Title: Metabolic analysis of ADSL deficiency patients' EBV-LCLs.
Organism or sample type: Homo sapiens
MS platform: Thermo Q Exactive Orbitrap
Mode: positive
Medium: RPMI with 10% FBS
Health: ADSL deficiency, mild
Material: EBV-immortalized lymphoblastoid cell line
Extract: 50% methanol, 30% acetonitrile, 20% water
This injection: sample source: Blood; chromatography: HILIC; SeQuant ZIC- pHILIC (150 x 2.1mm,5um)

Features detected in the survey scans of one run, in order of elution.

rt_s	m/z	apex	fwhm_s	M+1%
426	72.081	9.0e4	23	-
426	273.134	8.6e4	22	-
427	193.095	1.6e5	27	-
427	144.066	8.9e4	21	-
427	144.079	8.8e4	20	-
427	101.068	7.9e4	18	-
427	237.196	7.5e4	23	-
427	179.107	7.1e4	21	-
428	358.050	9.0e4	27	-
428	140.071	8.5e4	14	-
428	203.103	8.0e4	25	-
428	154.044	7.3e4	42	-
430	271.166	2.4e5	58	-
430	203.053	2.2e5	24	-
430	332.006	1.5e5	35	-
430	215.103	9.6e4	19	-
430	208.119	8.9e4	16	-
430	172.170	8.8e4	14	-
430	232.118	8.2e4	28	-
430	221.138	7.9e4	24	-
430	124.092	7.4e4	14	-
430	251.175	7.4e4	42	-
431	217.118	9.1e4	42	-
431	101.074	8.9e4	10	-
431	336.311	8.6e4	16	-
431	218.102	7.6e4	44	-
431	87.044	7.4e4	48	-
432	229.155	1.5e5	18	-
432	211.106	8.5e4	21	-
432	187.999	7.7e4	13	-
432	430.071	7.6e4	15	-
433	248.027	2.2e5	20	-
433	122.076	2.0e5	6	-
433	212.127	1.5e5	8	-
433	180.159	1.2e5	19	-
433	74.060	8.8e4	40	-
435	147.044	1.7e5	16	-
435	275.104	1.4e5	33	-
435	235.154	1.1e5	39	-
435	166.058	1.1e5	14	-
435	191.082	1.1e5	19	-
435	264.160	1.1e5	5	-
435	197.117	9.4e4	15	-
435	288.253	9.3e4	24	-
435	172.110	8.2e4	33	-
435	171.105	7.9e4	21	-
435	296.918	7.5e4	16	-
435	214.144	7.2e4	25	-
436	249.135	3.0e5	172	-
436	98.984	2.7e5	11	-
436	119.049	1.6e5	16	-
436	204.087	1.6e5	32	-
436	110.060	1.4e5	26	-
436	170.118	1.3e5	13	-
436	280.165	1.3e5	34	-
436	144.066	1.2e5	15	-
436	212.087	1.2e5	9	-
436	262.144	8.2e4	21	-
436	131.118	7.3e4	14	-
436	268.154	7.1e4	11	-
437	128.071	7.0e5	28	7
437	195.123	4.4e5	242	-
437	215.125	3.8e5	6	-
437	86.096	3.5e5	8	-
437	226.045	2.9e5	19	-
437	100.112	2.2e5	167	-
437	142.086	1.9e5	42	-
437	101.060	1.6e5	31	-
437	143.118	1.3e5	30	-
437	107.060	1.2e5	11	-
437	223.169	1.1e5	9	-
437	237.170	1.1e5	9	-
437	196.097	8.8e4	35	-
437	150.055	8.4e4	18	-
437	252.189	7.3e4	57	-
437	133.086	7.1e4	23	-
438	162.133	6.6e5	5	-
438	273.167	5.1e5	8	-
438	393.286	3.5e5	30	-
438	313.176	2.9e5	179	-
438	434.313	2.9e5	8	-
438	123.044	2.8e5	20	-
438	125.107	2.8e5	159	-
438	229.141	2.8e5	9	-
438	223.108	2.0e5	16	-
438	168.123	1.2e5	42	-
438	191.128	1.2e5	9	-
438	118.065	1.1e5	25	-
438	179.128	1.1e5	37	-
438	101.081	9.6e4	8	-
438	212.033	8.1e4	6	-
438	212.067	7.9e4	11	-
438	406.222	7.8e4	21	-
438	120.066	7.6e4	20	-
438	252.159	7.1e4	8	-
440	482.405	2.8e5	178	34
440	140.011	2.6e5	169	-
440	306.181	9.9e4	9	-
440	166.111	9.6e4	29	-
440	178.107	9.5e4	8	-
